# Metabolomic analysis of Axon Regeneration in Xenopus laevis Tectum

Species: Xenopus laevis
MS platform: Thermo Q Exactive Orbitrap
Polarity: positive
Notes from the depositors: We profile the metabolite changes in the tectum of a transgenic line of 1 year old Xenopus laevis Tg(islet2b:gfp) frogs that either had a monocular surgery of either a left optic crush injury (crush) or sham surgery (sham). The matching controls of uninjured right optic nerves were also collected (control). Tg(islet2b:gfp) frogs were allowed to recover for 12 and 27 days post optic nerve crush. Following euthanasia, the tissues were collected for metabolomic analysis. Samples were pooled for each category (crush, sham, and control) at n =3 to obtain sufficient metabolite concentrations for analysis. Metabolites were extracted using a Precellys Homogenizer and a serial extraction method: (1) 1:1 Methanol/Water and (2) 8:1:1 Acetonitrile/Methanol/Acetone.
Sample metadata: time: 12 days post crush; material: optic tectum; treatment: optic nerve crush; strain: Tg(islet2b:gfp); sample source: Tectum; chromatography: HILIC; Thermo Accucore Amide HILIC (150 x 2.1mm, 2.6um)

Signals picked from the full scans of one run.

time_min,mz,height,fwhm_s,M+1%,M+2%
0.66,258.278,1.3e5,4,-,-
0.66,251.185,1.3e5,5,-,-
0.66,122.081,1.3e5,5,-,-
0.66,120.081,1.3e5,7,-,-
0.66,340.393,1.3e5,4,-,-
0.66,495.090,1.2e5,4,-,-
0.66,114.066,1.2e5,4,-,-
0.66,200.201,1.2e5,5,-,-
0.66,573.297,1.2e5,6,-,-
0.66,550.628,1.1e5,4,-,-
0.66,796.540,1.1e5,4,-,-
0.66,81.988,1.1e5,4,-,-
0.66,208.118,1.1e5,4,-,-
0.66,271.274,1.1e5,4,-,-
0.66,328.196,1.1e5,6,-,-
0.66,340.357,1.1e5,5,-,-
0.66,400.305,1.1e5,4,-,-
0.66,713.443,1.0e5,9,-,-
0.66,129.102,1.0e5,4,-,-
0.66,319.115,9.7e4,5,-,-
0.66,849.445,9.7e4,8,-,-
0.66,460.311,9.6e4,5,-,-
0.66,91.054,9.5e4,5,-,-
0.66,155.118,9.4e4,6,-,-
0.66,195.149,9.4e4,4,-,-
0.66,141.102,9.4e4,5,-,-
0.66,130.123,9.3e4,8,-,-
0.66,115.123,9.0e4,4,-,-
0.66,340.257,9.0e4,5,-,-
0.66,747.405,8.7e4,6,-,-
0.66,336.273,8.5e4,4,-,-
0.66,376.357,8.4e4,4,-,-
0.76,324.150,1.1e6,4,22,-
0.76,476.305,1.1e6,4,19,-
0.76,610.370,1.1e6,4,32,30
0.76,566.344,1.0e6,4,28,31
0.76,620.435,1.0e6,4,40,7
0.76,488.356,9.1e5,4,30,-
0.76,654.396,9.0e5,4,29,27
0.76,139.123,7.5e5,7,7,-
0.76,698.422,7.1e5,4,31,-
0.76,522.318,6.8e5,4,28,33
0.76,430.242,6.7e5,3,-,-
0.76,520.331,6.5e5,6,23,-
0.76,664.461,6.4e5,6,33,11
0.76,512.414,5.7e5,4,27,-
0.76,196.205,5.3e5,4,14,-
0.76,526.430,5.1e5,4,31,-
0.76,556.440,5.0e5,4,34,-
0.76,449.347,5.0e5,6,-,-
0.76,444.331,4.8e5,6,-,-
0.76,570.456,4.8e5,4,-,-
0.76,328.232,4.4e5,4,-,-
0.76,484.383,4.3e5,4,-,-
0.76,102.128,4.3e5,4,-,-
0.76,478.291,4.1e5,4,27,26
0.76,708.487,4.1e5,6,41,-
0.76,482.403,4.0e5,4,21,-
0.76,498.398,4.0e5,4,-,-
0.76,742.448,4.0e5,4,37,24
0.76,240.180,3.9e5,4,-,-
0.76,564.357,3.7e5,6,30,-
0.76,182.190,3.6e5,4,-,-
0.76,320.288,3.6e5,7,-,-
0.76,468.388,3.6e5,4,26,-
0.76,308.242,3.6e5,4,4,-
0.76,493.312,3.5e5,7,-,-
0.76,111.092,3.4e5,6,-,-
0.76,440.357,3.0e5,4,17,-
0.76,445.312,2.9e5,4,-,-
0.76,472.362,2.6e5,4,22,-
0.76,454.372,2.6e5,4,36,-
0.76,786.474,2.6e5,4,37,-
0.76,614.482,2.5e5,4,-,-
0.76,581.364,2.5e5,6,25,-
0.76,319.295,2.4e5,4,-,-
0.76,600.466,2.3e5,3,-,-
0.76,459.327,2.3e5,4,-,-
0.76,473.343,2.1e5,4,-,-
0.76,487.359,2.1e5,4,-,-
0.76,372.258,2.1e5,4,-,-
0.76,296.242,2.0e5,5,-,-
0.76,234.204,1.9e5,7,-,-
0.76,708.509,1.9e5,8,-,-
0.76,531.385,1.8e5,4,-,-
0.76,517.369,1.8e5,4,-,-
0.76,387.086,1.8e5,6,-,-
0.76,434.266,1.8e5,6,-,-
0.76,752.513,1.7e5,7,36,-
0.76,268.211,1.7e5,4,-,-
0.76,516.388,1.7e5,4,-,-
0.76,590.424,1.6e5,4,-,-
0.76,473.263,1.5e5,7,33,-
0.76,428.336,1.5e5,4,-,-
0.76,429.318,1.4e5,6,-,-
0.76,503.354,1.4e5,4,-,-
0.76,106.086,1.4e5,7,-,-
0.76,462.296,1.3e5,4,-,-
0.76,584.471,1.3e5,4,-,-
0.76,71.082,1.2e5,6,-,-
0.76,326.253,1.2e5,4,-,-
0.76,336.273,1.2e5,3,-,-
0.76,659.351,1.1e5,6,-,-
0.76,796.539,1.1e5,4,-,-
0.76,533.343,1.0e5,4,-,-
0.76,401.286,1.0e5,7,-,-
0.76,540.445,1.0e5,4,-,-
0.76,474.290,1.0e5,8,-,-
0.76,416.284,9.9e4,4,-,-
0.76,547.359,9.9e4,4,-,-
0.76,496.419,9.9e4,7,-,-
0.76,385.253,9.8e4,4,-,-
0.76,640.534,9.7e4,4,-,-
0.76,280.190,9.7e4,8,-,-
0.76,546.398,9.6e4,4,-,-
0.76,341.227,9.5e4,7,-,-
0.76,830.501,9.4e4,6,-,-
0.76,319.282,9.3e4,8,-,-
0.76,114.066,9.1e4,7,-,-
0.76,560.414,9.0e4,4,-,-
0.76,634.450,8.8e4,4,-,-
0.76,594.375,8.4e4,4,-,-
0.81,453.209,1.1e6,4,22,-
0.81,116.107,1.1e6,4,-,-
0.81,125.107,1.1e6,4,-,-
0.81,393.209,1.0e6,4,15,-
0.81,118.086,9.9e5,4,-,-
0.81,79.990,9.5e5,4,-,-
0.81,277.104,8.7e5,4,-,-
0.81,460.268,8.6e5,4,31,-
0.81,119.118,8.5e5,4,-,-
0.81,497.235,8.5e5,4,-,-
0.81,273.167,8.4e5,4,-,-
0.81,228.268,8.3e5,4,-,-
0.81,141.138,8.1e5,4,-,-
0.81,277.113,7.3e5,4,-,-
0.81,144.982,7.3e5,4,-,-
0.81,342.336,7.1e5,4,-,-
0.81,399.250,6.7e5,4,-,-
0.81,318.279,6.6e5,4,-,-
0.81,541.261,6.3e5,4,-,-
0.81,437.235,6.3e5,4,18,-
0.81,155.144,6.1e5,4,-,-
0.81,432.237,6.0e5,4,21,-
0.81,314.305,5.8e5,4,-,-
0.81,312.289,5.7e5,4,-,-
0.81,299.121,5.6e5,4,-,-
0.81,348.325,5.3e5,4,-,-
0.81,326.377,5.3e5,4,-,-
0.81,483.164,5.3e5,4,32,-
0.81,337.146,5.1e5,4,19,15
0.81,296.294,4.9e5,4,-,-
0.81,153.138,4.8e5,4,-,-
0.81,208.118,4.8e5,4,-,-
0.81,195.122,4.8e5,5,-,-
0.81,132.003,4.7e5,4,-,-
0.81,212.149,4.7e5,4,-,-
0.81,270.279,4.6e5,4,-,-
0.81,90.977,4.4e5,5,-,-
0.81,479.358,4.3e5,4,-,-
0.81,585.287,4.2e5,4,-,-
0.81,100.112,4.1e5,4,-,-
0.81,597.339,4.0e5,4,33,-
0.81,394.352,4.0e5,4,17,-
0.81,330.315,4.0e5,4,-,-
0.81,553.313,3.9e5,4,33,-
0.81,631.300,3.9e5,4,33,25
0.81,481.261,3.8e5,4,-,-
0.81,438.378,3.8e5,4,27,-
0.81,123.079,3.7e5,4,-,-
0.81,398.241,3.6e5,4,-,-
0.81,313.320,3.6e5,7,24,-
0.81,242.284,3.6e5,4,-,-
0.81,233.078,3.6e5,4,-,-
0.81,641.365,3.5e5,4,33,-
0.81,629.313,3.5e5,4,-,-
0.81,81.045,3.4e5,4,-,-
0.81,95.061,3.3e5,4,-,-
0.81,374.341,3.3e5,4,-,-
0.81,150.128,3.2e5,5,-,-
0.81,160.133,3.2e5,5,-,-
0.81,424.362,3.2e5,4,29,-
0.81,537.339,3.2e5,4,29,-
0.81,320.294,3.2e5,4,-,-
0.81,587.274,3.2e5,4,-,-
0.81,340.320,3.2e5,6,-,-
0.81,444.307,3.1e5,8,-,-
0.81,453.167,3.1e5,4,-,-
0.81,449.286,2.9e5,4,33,-
0.81,608.384,2.9e5,4,-,-
0.81,219.095,2.9e5,4,-,-
0.81,366.291,2.8e5,7,-,-
0.81,380.336,2.8e5,5,-,-
0.81,477.343,2.8e5,4,-,-
0.81,127.123,2.8e5,4,-,-
0.81,338.260,2.7e5,4,-,-
0.81,509.287,2.7e5,4,-,-
0.81,158.154,2.7e5,5,-,-
0.81,366.321,2.7e5,4,-,-
0.81,659.582,2.7e5,4,43,-
